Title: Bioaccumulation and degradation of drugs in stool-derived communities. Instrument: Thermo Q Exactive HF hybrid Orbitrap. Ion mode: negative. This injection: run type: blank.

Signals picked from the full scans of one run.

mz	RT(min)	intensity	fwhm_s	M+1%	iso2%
381.019	3.65	2.1e4	3	-	-
332.961	3.65	2.2e4	2	-	-
128.008	3.66	2.9e4	24	-	-
111.008	3.66	6.7e4	8	-	-
114.989	3.66	5.5e4	9	-	-
265.877	3.66	2.7e4	14	-	-
92.025	3.66	2.1e4	3	-	-
271.021	3.67	2.7e4	5	-	-
151.039	3.67	2.4e4	6	-	-
369.035	3.67	2.2e4	2	-	-
307.002	3.67	2.1e4	4	-	-
287.033	3.67	2.1e4	4	-	-
248.960	3.67	2.6e5	41	-	-
140.985	3.67	1.1e5	7	-	-
275.906	3.67	7.5e4	31	-	-
357.925	3.68	2.4e4	4	-	-
305.216	3.68	2.3e4	10	-	-
126.019	3.68	2.0e4	6	-	-
609.558	3.69	4.0e4	10	48	-
349.867	3.69	2.8e4	3	-	-
137.891	3.69	2.0e4	8	-	-
84.990	3.69	3.7e4	18	-	-
178.884	3.69	2.3e4	7	-	-
349.013	3.69	2.3e4	8	-	-
216.928	3.69	2.2e4	1	-	-
226.909	3.69	2.1e4	4	-	-
140.985	3.70	8.9e4	1	-	-
138.906	3.70	2.1e4	3	-	-
124.954	3.70	3.0e4	7	-	-
156.894	3.70	2.2e4	4	-	-
156.975	3.71	2.8e4	19	-	-
98.906	3.71	2.3e4	4	-	-
160.892	3.71	2.1e4	16	-	-
112.964	3.71	1.4e5	3	-	-
142.981	3.71	2.6e4	8	-	-
140.985	3.72	1.1e5	2	-	-
164.034	3.72	2.9e4	8	-	-
157.011	3.72	2.8e4	4	-	-
80.974	3.72	2.2e4	3	-	-
313.031	3.72	2.2e4	3	-	-
94.980	3.72	3.1e4	9	-	-
234.158	3.72	2.4e4	3	-	-
256.921	3.72	2.3e4	6	-	-
341.005	3.72	2.2e4	8	-	-
240.911	3.73	1.3e5	26	-	-
172.867	3.73	2.1e4	9	-	-
191.014	3.73	3.8e4	2	-	-
100.915	3.73	2.9e4	5	-	-
191.069	3.73	2.2e4	5	-	-
91.019	3.74	8.0e4	5	-	-
214.880	3.74	7.2e4	30	-	-
123.008	3.74	2.4e4	4	-	-
145.086	3.74	2.2e4	2	-	-
146.987	3.74	2.1e4	3	-	-
216.876	3.74	2.5e4	3	-	-
86.985	3.74	2.2e4	1	-	-
241.010	3.74	5.7e4	13	-	-
86.024	3.74	2.9e4	4	-	-
245.895	3.74	2.3e4	3	-	-
160.841	3.75	6.5e4	9	-	-
171.007	3.75	3.0e4	28	-	-
153.030	3.75	2.4e4	5	-	-
164.836	3.75	2.3e4	4	-	-
115.003	3.75	2.3e4	5	-	-
138.906	3.75	2.2e4	3	-	-
102.956	3.76	1.2e5	13	-	-
162.838	3.76	5.8e4	10	-	-
223.020	3.76	4.2e4	10	-	-
92.995	3.76	3.9e4	10	-	-
130.115	3.76	2.9e4	1	-	-
112.040	3.76	2.5e4	11	-	-
371.015	3.76	2.0e4	3	-	-
140.985	3.76	1.3e5	2	-	-
135.970	3.76	7.7e4	9	-	-
209.004	3.76	5.0e4	12	-	-
381.019	3.76	2.1e4	3	-	-
111.008	3.77	5.9e4	4	-	-
240.871	3.77	5.2e4	9	-	-
291.008	3.77	3.9e4	9	-	-
130.992	3.77	3.1e4	20	-	-
135.010	3.77	2.4e4	5	-	-
299.919	3.78	1.9e5	24	-	-
176.997	3.78	5.4e4	12	-	-
128.996	3.78	5.2e4	13	-	-
159.007	3.78	3.9e4	9	-	-
200.998	3.78	2.6e4	8	-	-
244.985	3.78	2.6e4	3	-	-
339.200	3.78	2.4e4	9	-	-
140.985	3.78	1.4e5	1	-	-
142.981	3.78	2.7e4	2	-	-
236.870	3.78	2.4e4	5	-	-
109.040	3.78	2.2e4	14	-	-
182.988	3.78	2.1e4	4	-	-
94.980	3.78	2.1e4	1	-	-
277.184	3.78	4.5e4	7	-	-
92.927	3.78	3.9e4	6	-	-
257.857	3.79	4.6e4	18	-	-
224.999	3.79	2.3e4	6	-	-
